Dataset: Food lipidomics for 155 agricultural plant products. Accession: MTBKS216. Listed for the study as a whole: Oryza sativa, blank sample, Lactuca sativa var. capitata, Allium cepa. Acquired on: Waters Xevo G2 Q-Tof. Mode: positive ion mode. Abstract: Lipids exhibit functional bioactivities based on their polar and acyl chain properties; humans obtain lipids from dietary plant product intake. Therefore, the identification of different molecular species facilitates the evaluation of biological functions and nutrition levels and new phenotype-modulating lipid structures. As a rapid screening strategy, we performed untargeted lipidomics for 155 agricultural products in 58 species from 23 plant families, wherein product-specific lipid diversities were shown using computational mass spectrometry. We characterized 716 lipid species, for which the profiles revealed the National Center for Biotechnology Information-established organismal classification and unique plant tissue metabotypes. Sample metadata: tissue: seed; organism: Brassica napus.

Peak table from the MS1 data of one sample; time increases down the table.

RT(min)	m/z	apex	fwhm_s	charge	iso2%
1.08	279.159	6.8e2	4	-	-
1.08	155.152	4.2e2	2	-	-
1.08	195.124	5.1e2	5	-	-
1.08	205.088	4.0e2	2	-	-
1.08	163.072	3.8e2	3	-	-
1.08	164.011	3.7e2	2	-	-
1.08	266.214	3.7e2	3	-	-
1.08	119.091	3.6e2	5	-	-
1.08	130.159	3.2e2	1	-	-
1.08	163.077	4.3e2	4	-	-
1.08	267.149	4.2e2	3	-	-
1.08	193.148	4.2e2	3	-	-
1.09	294.210	1.4e3	2	-	-
1.09	166.958	3.3e2	2	-	-
1.09	172.959	3.2e2	3	-	-
1.10	161.099	4.1e2	5	-	-
1.10	207.162	3.6e2	3	-	-
1.10	143.105	3.1e2	1	-	-
1.10	105.957	4.6e2	1	-	-
1.10	229.202	4.2e2	5	-	-
1.10	418.238	3.4e2	2	-	-
1.11	221.118	1.6e3	6	-	-
1.11	135.099	3.3e2	2	-	-
1.11	278.184	4.1e2	2	-	-
1.11	296.220	3.4e2	2	-	-
1.12	203.107	1.7e3	3	1	-
1.12	237.173	5.0e2	3	-	-
1.12	163.133	3.6e2	9	-	-
1.12	247.208	3.3e2	2	-	-
1.12	228.195	1.4e3	7	-	-
1.12	305.212	3.3e2	2	-	-
1.12	187.129	3.2e2	2	-	-
1.13	139.043	4.6e2	3	-	-
1.13	105.954	6.1e2	1	-	-
1.13	327.083	3.7e2	1	-	-
1.14	204.115	4.6e2	3	-	-
1.14	215.027	4.3e2	10	-	-
1.14	322.238	3.6e2	3	-	-
1.14	198.161	3.1e2	3	-	-
1.14	277.179	1.8e3	5	-	-
1.14	151.099	6.8e2	3	-	-
1.14	145.983	5.1e2	3	-	-
1.14	166.957	5.0e2	1	-	-
1.15	172.154	3.6e2	3	-	-
1.15	235.167	3.7e2	2	-	-
1.16	267.142	5.1e2	2	-	-
1.16	193.145	4.9e2	3	-	-
1.16	119.088	7.2e2	5	-	-
1.17	251.187	8.7e2	5	-	-
1.17	163.137	4.7e2	2	-	-
1.17	155.976	6.0e2	1	-	-
1.17	247.225	5.7e2	3	-	-
1.17	156.114	4.9e2	2	-	-
1.17	296.225	3.7e2	3	-	-
1.17	151.095	4.7e2	1	-	-
1.18	205.085	3.3e2	3	-	-
1.18	251.191	7.9e2	3	-	-
1.19	253.183	3.8e2	2	-	-
1.19	145.985	8.9e2	1	-	-
1.19	269.249	8.8e2	3	-	-
1.20	139.048	7.1e2	3	-	-
1.20	277.216	4.3e2	3	-	-
1.20	193.147	5.1e2	1	-	-
1.20	207.160	4.1e2	2	-	-
1.20	209.152	3.4e2	2	-	-
1.21	114.092	5.7e2	10	-	-
1.21	195.125	3.6e2	1	-	-
1.22	277.231	7.6e2	1	-	-
1.22	105.955	5.7e2	7	-	-
1.22	121.127	5.4e2	3	-	-
1.23	211.109	5.6e2	7	-	-
1.23	195.119	3.2e2	2	-	-
1.25	237.182	4.1e2	4	-	-
1.26	391.281	7.0e2	5	-	-
1.26	316.285	4.5e2	6	-	-
1.26	155.046	3.4e2	6	-	-
1.28	193.147	5.5e2	5	-	-
1.28	267.143	5.0e2	5	-	-
1.28	237.186	3.6e2	5	-	-
1.30	259.193	1.2e3	2	1	-
1.30	419.240	4.1e2	2	-	-
1.30	237.170	3.7e2	4	-	-
1.31	301.145	7.3e2	4	-	-
1.31	258.122	3.2e2	3	-	-
1.31	121.121	3.2e2	6	-	-
1.32	504.310	3.4e2	3	-	-
1.32	103.955	7.7e2	6	-	-
1.32	309.230	4.8e2	3	-	-
1.32	255.229	3.8e2	6	-	-
1.33	150.027	8.6e2	4	-	-
1.33	198.100	3.9e2	1	-	-
1.33	198.158	3.3e2	1	-	-
1.33	234.055	3.2e2	2	-	-
1.33	206.092	6.6e2	4	-	-
1.33	301.139	5.3e2	3	-	-
1.33	185.119	3.8e2	6	-	-
1.34	259.191	1.1e3	1	-	-
1.34	253.218	4.2e2	3	-	-
1.34	245.016	3.3e2	3	-	-
1.34	255.235	3.3e2	2	-	-
1.35	164.957	4.2e2	3	-	-
1.35	226.180	3.8e2	1	-	-
1.35	251.184	8.5e2	4	-	-
1.35	199.171	7.8e2	2	-	-
1.35	139.044	6.4e2	1	-	-
1.36	145.985	8.1e2	1	-	-
1.36	135.101	3.1e2	5	-	-
1.36	228.198	1.2e3	3	-	-
1.36	391.282	7.9e2	1	-	-
1.36	117.091	4.7e2	2	-	-
1.37	518.322	1.6e3	5	-	-
1.37	195.121	5.5e2	3	-	-
1.37	194.121	3.3e2	2	-	-
1.38	199.173	1.2e3	2	-	-
1.38	519.326	5.2e2	3	-	-
1.38	139.042	3.2e2	3	-	-
1.38	228.193	9.8e2	5	-	-
1.38	327.002	4.6e2	2	-	-
1.38	305.243	3.6e2	1	-	-
1.38	331.280	3.4e2	3	-	-
1.39	156.114	5.0e2	2	-	-
1.39	305.264	3.8e2	2	-	-
1.39	234.053	3.5e2	3	-	-
1.40	121.124	4.0e2	2	-	-
1.41	227.203	4.0e2	1	-	-
1.41	123.930	4.0e2	1	-	-
1.41	305.266	3.3e2	4	-	-
1.41	119.094	3.3e2	2	-	-
1.41	111.094	3.1e2	3	-	-
1.41	107.071	3.9e2	4	-	-
1.42	197.004	5.5e2	1	-	-
1.42	151.097	4.9e2	2	-	-
1.42	309.237	4.1e2	2	-	-
1.42	111.118	3.9e2	3	-	-
1.43	129.102	8.5e2	2	-	-
1.43	258.123	3.5e2	2	-	-
1.43	215.025	3.9e2	2	-	-
1.44	295.228	1.3e3	2	-	-
1.44	103.957	1.0e3	5	-	-
1.44	279.150	9.1e2	2	-	-
1.45	267.161	4.1e2	2	-	-
1.46	228.196	1.4e3	4	-	-
1.46	195.124	4.8e2	2	-	-
1.46	237.178	3.8e2	3	-	-
1.46	295.222	1.3e3	2	-	-
1.46	261.240	1.3e3	1	-	-
1.46	205.088	3.7e2	2	-	-
1.47	279.168	7.4e2	2	-	-
1.47	318.301	6.7e2	1	-	-
1.47	111.091	5.0e2	2	-	-
1.47	125.930	4.2e2	3	-	-
1.47	193.143	3.6e2	2	-	-
1.48	228.195	1.2e3	2	-	-
1.48	172.150	3.8e2	1	-	-
1.48	119.087	3.7e2	1	-	-
1.48	163.132	3.1e2	2	-	-
1.48	129.099	9.6e2	2	-	-
1.49	251.184	8.2e2	5	-	-
1.49	261.243	1.0e3	4	1	-
1.49	494.334	6.0e2	2	-	-
1.49	105.954	5.2e2	3	-	-
1.49	253.217	5.1e2	2	-	-
1.50	279.163	9.4e2	3	-	-
1.50	279.234	9.3e2	2	-	-
1.50	195.120	5.0e2	1	-	-
1.50	244.184	3.5e2	2	-	-
1.51	130.047	3.4e2	4	-	-
1.52	620.370	4.9e2	5	-	-
1.53	295.226	1.5e3	5	-	-
1.53	195.123	6.2e2	2	-	-
1.53	207.157	3.7e2	7	-	-
1.53	205.086	4.1e2	4	-	-
1.54	147.985	3.1e2	4	-	-
1.54	391.286	1.1e3	4	-	-
1.54	504.318	3.6e2	2	-	-
1.55	102.090	6.2e2	2	-	-
1.55	151.097	5.7e2	6	-	-
1.55	226.185	5.3e2	1	-	-
1.55	281.242	3.2e2	2	-	-
1.55	199.169	8.0e2	6	-	-
1.55	229.195	3.4e2	2	-	-
1.56	139.045	5.5e2	3	-	-
1.56	293.169	4.5e2	1	-	-
1.56	121.125	3.6e2	2	-	-
1.56	163.129	3.1e2	5	-	-
1.57	129.103	1.1e3	23	-	-
1.57	190.966	8.4e2	2	-	-
1.57	195.125	6.4e2	3	-	-
1.57	258.120	4.4e2	1	-	-
1.57	614.475	3.5e2	1	-	-
1.57	293.198	3.1e2	2	-	-
1.58	145.985	5.5e2	1	-	-
1.58	215.024	5.2e2	3	-	-
1.58	226.178	4.0e2	1	-	-
1.58	285.237	3.4e2	2	-	-
1.58	195.122	3.3e2	3	-	-
1.58	194.118	3.2e2	5	-	-
1.58	227.200	5.0e2	5	-	-
1.58	205.089	3.2e2	1	-	-
1.58	520.343	1.8e3	2	-	-
